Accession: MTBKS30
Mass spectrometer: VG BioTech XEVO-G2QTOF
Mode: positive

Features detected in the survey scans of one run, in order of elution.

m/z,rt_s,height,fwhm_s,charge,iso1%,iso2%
254.158,309,4.9e2,2,-,-,-
608.295,309,6.1e2,1,-,-,-
407.295,309,5.8e2,3,-,-,-
737.328,309,5.3e2,1,-,-,-
517.320,309,5.1e2,3,-,-,-
425.315,309,6.1e2,1,-,-,-
287.241,309,5.5e2,3,-,-,-
691.378,309,5.8e2,1,-,-,-
888.361,310,8.2e2,1,1,72,-
705.349,310,7.3e2,2,-,-,-
458.302,310,5.9e2,1,-,-,-
203.180,310,4.9e2,1,-,-,-
425.307,310,1.3e3,2,1,28,-
576.301,310,1.0e3,4,1,33,-
691.363,310,4.8e2,1,-,-,-
365.143,310,1.2e3,5,1,29,-
573.275,310,1.1e3,1,-,-,-
576.292,310,6.4e2,2,-,-,-
305.246,311,4.6e2,4,-,-,-
303.231,311,5.2e2,1,-,-,-
550.222,311,5.5e2,2,-,-,-
421.278,311,4.8e2,2,-,-,-
301.216,311,6.9e2,4,-,-,-
365.149,311,5.3e2,3,-,-,-
425.302,311,5.4e2,3,-,-,-
303.234,312,6.0e2,1,-,-,-
437.268,312,5.6e2,3,-,-,-
536.243,312,1.1e3,3,-,-,-
215.180,312,5.7e2,3,-,-,-
574.280,312,9.0e2,3,-,-,-
325.114,312,5.3e2,3,-,-,-
233.191,313,6.5e2,3,-,-,-
321.243,314,5.0e2,2,-,-,-
339.109,314,1.0e3,5,-,-,-
587.239,314,5.8e2,3,-,-,-
459.315,314,5.2e2,1,-,-,-
269.216,314,4.9e2,1,-,-,-
399.147,314,5.7e2,2,-,-,-
593.298,314,4.9e2,4,-,-,-
123.080,314,1.1e3,4,-,-,-
170.090,314,8.0e2,4,-,-,-
1192.525,314,6.0e2,1,-,-,-
611.301,314,1.0e3,2,-,-,-
424.194,314,9.9e2,1,-,-,-
1032.520,314,8.6e2,1,-,-,-
285.222,314,6.2e2,2,-,-,-
405.279,314,5.0e2,1,-,-,-
303.236,314,4.6e2,1,-,-,-
125.096,314,1.5e3,3,-,-,-
451.249,314,7.8e2,4,-,-,-
404.190,314,6.8e2,2,-,-,-
339.109,314,5.5e2,3,-,-,-
233.194,314,4.8e2,1,-,-,-
469.258,315,9.7e2,6,-,-,-
608.793,315,7.8e2,1,-,-,-
283.170,315,9.6e2,3,-,-,-
874.364,315,4.6e2,2,-,-,-
1210.538,315,8.5e2,1,1,75,-
305.246,315,1.1e3,3,-,-,-
567.224,315,9.6e2,1,-,-,-
301.219,315,7.6e2,2,-,-,-
233.190,315,5.0e2,1,-,-,-
424.203,315,1.4e3,3,-,-,-
265.158,315,4.9e2,3,-,-,-
215.179,315,4.7e2,1,-,-,-
424.210,315,8.9e2,1,-,-,-
611.290,315,7.2e2,1,1,37,-
593.277,315,5.4e2,4,-,-,-
170.086,316,5.0e2,1,-,-,-
301.183,316,1.3e3,1,-,-,-
305.251,316,9.2e2,1,-,-,-
550.211,316,5.5e2,1,-,-,-
397.186,316,5.7e2,3,-,-,-
578.315,316,5.2e2,3,-,-,-
215.182,316,4.9e2,1,-,-,-
287.238,316,8.8e2,5,-,-,-
483.222,317,5.5e2,1,-,-,-
567.233,317,5.4e2,1,-,-,-
253.144,317,6.7e2,2,-,-,-
547.261,317,5.0e2,1,-,-,-
713.342,317,7.0e2,0,-,-,-
221.190,317,4.8e2,2,-,-,-
305.247,317,1.1e3,1,-,-,-
415.197,317,7.5e2,2,-,-,-
319.226,317,6.2e2,3,-,-,-
567.224,317,4.9e2,1,-,-,-
285.222,317,9.5e2,4,1,24,-
365.143,317,5.7e2,2,-,-,-
457.294,317,5.0e2,1,-,-,-
215.179,317,6.1e2,2,-,-,-
321.241,317,7.0e2,1,-,-,-
203.180,317,6.1e2,2,-,-,-
552.284,318,8.3e2,1,-,-,-
111.020,318,6.9e2,5,-,-,-
423.295,318,5.6e2,1,-,-,-
433.211,318,6.4e2,1,-,-,-
325.116,318,6.3e2,1,-,-,-
287.234,318,6.0e2,1,-,-,-
441.297,318,5.5e2,1,-,-,-
713.335,318,4.7e2,2,-,-,-
305.251,318,6.9e2,2,-,-,-
443.311,318,6.6e2,1,-,-,-
1151.554,318,6.8e2,2,1,45,-
546.310,318,5.0e2,1,-,-,-
407.295,319,6.3e2,3,-,-,-
425.307,319,6.2e2,2,-,-,-
541.222,319,1.2e3,2,-,-,-
1043.480,319,9.1e2,2,1,67,-
970.514,319,5.8e2,1,-,-,-
989.496,319,5.3e2,1,1,34,-
290.602,319,5.9e2,1,-,-,-
1151.541,319,5.1e2,1,-,-,-
290.606,320,6.7e2,2,-,-,-
567.223,320,6.0e2,3,-,-,-
173.096,320,5.5e2,3,-,-,-
468.247,320,1.1e3,3,-,-,-
719.321,320,9.6e2,1,-,-,-
549.329,320,7.5e2,2,-,-,-
487.262,320,1.5e3,4,-,-,-
988.527,320,7.3e2,1,1,75,21
521.295,320,5.0e2,2,-,-,-
266.162,320,8.5e2,1,-,-,-
591.287,320,5.1e2,1,-,-,-
285.226,320,5.1e2,1,-,-,-
987.509,320,1.5e3,3,1,65,-
431.222,320,1.1e3,3,1,26,-
439.280,320,7.7e2,1,-,-,-
1105.496,320,1.1e3,3,-,-,-
233.188,320,4.6e2,1,-,-,-
247.147,320,4.6e2,2,-,-,-
551.235,321,7.4e2,0,-,-,-
186.085,321,6.4e2,2,-,-,-
971.510,321,6.1e2,2,-,-,-
171.081,321,5.6e2,2,-,-,-
585.227,321,5.3e2,1,-,-,-
215.180,321,5.0e2,1,-,-,-
140.078,321,4.6e2,2,-,-,-
1106.486,321,4.8e2,1,-,-,-
435.250,321,4.7e2,1,-,-,-
565.213,321,7.3e2,3,-,-,-
440.290,321,5.9e2,2,-,-,-
687.339,321,5.0e2,2,-,-,-
125.096,321,8.5e2,4,-,-,-
499.231,321,5.6e2,2,1,37,-
1021.504,321,5.0e2,1,-,-,-
719.327,321,1.0e3,2,1,50,-
970.499,321,9.9e2,3,-,-,-
311.199,321,7.8e2,1,-,-,-
421.277,321,9.0e2,2,1,45,-
547.202,321,6.5e2,3,-,-,-
1071.496,321,5.3e2,1,-,-,-
457.297,322,9.1e2,2,-,-,-
123.081,322,1.1e3,4,-,-,-
520.288,322,6.2e2,1,1,46,-
311.202,322,7.3e2,2,-,-,-
405.282,322,1.5e3,1,-,-,-
483.311,322,1.5e3,3,-,-,-
151.075,322,9.5e2,4,-,-,-
552.242,322,5.1e2,1,-,-,-
443.319,322,9.2e2,1,-,-,-
585.238,322,5.7e2,2,-,-,-
257.192,322,6.8e2,1,-,-,-
424.292,322,6.7e2,2,-,-,-
203.180,322,5.9e2,4,-,-,-
215.180,322,5.4e2,2,-,-,-
725.381,322,5.9e2,2,-,-,-
285.185,322,1.3e3,3,1,23,-
725.373,322,6.9e2,2,-,-,-
1187.476,322,5.9e2,2,-,-,-
442.308,322,5.3e2,2,-,-,-
409.170,322,5.1e2,3,-,-,-
239.180,322,4.8e2,3,-,-,-
1105.520,322,4.7e2,1,-,-,-
533.221,322,9.8e2,3,-,-,-
569.244,322,9.8e2,2,-,-,-
719.316,322,8.8e2,2,1,42,-
311.239,322,6.1e2,1,-,-,-
609.292,322,5.6e2,2,-,-,-
549.319,322,5.1e2,1,-,-,-
314.139,322,4.7e2,2,-,-,-
551.235,323,1.2e3,3,-,-,-
576.302,323,1.5e3,3,1,55,22
469.253,323,5.6e2,1,1,24,-
605.368,323,1.2e3,1,1,29,-
1090.528,323,7.2e2,1,-,-,-
329.248,323,1.5e3,3,-,-,-
577.311,323,5.8e2,1,-,-,-
187.097,323,1.1e3,4,-,-,-
424.300,323,6.5e2,1,-,-,-
303.229,323,4.6e2,1,-,-,-
443.280,323,1.1e3,3,-,-,-
311.237,323,8.5e2,2,-,-,-
484.317,323,6.3e2,3,-,-,-
467.244,323,5.9e2,1,-,-,-
605.374,324,1.0e3,1,-,-,-
487.269,324,7.2e2,2,-,-,-
739.321,324,6.3e2,1,-,-,-
455.278,324,4.8e2,1,-,-,-
581.289,324,4.7e2,1,-,-,-
501.318,324,8.4e2,1,-,-,-
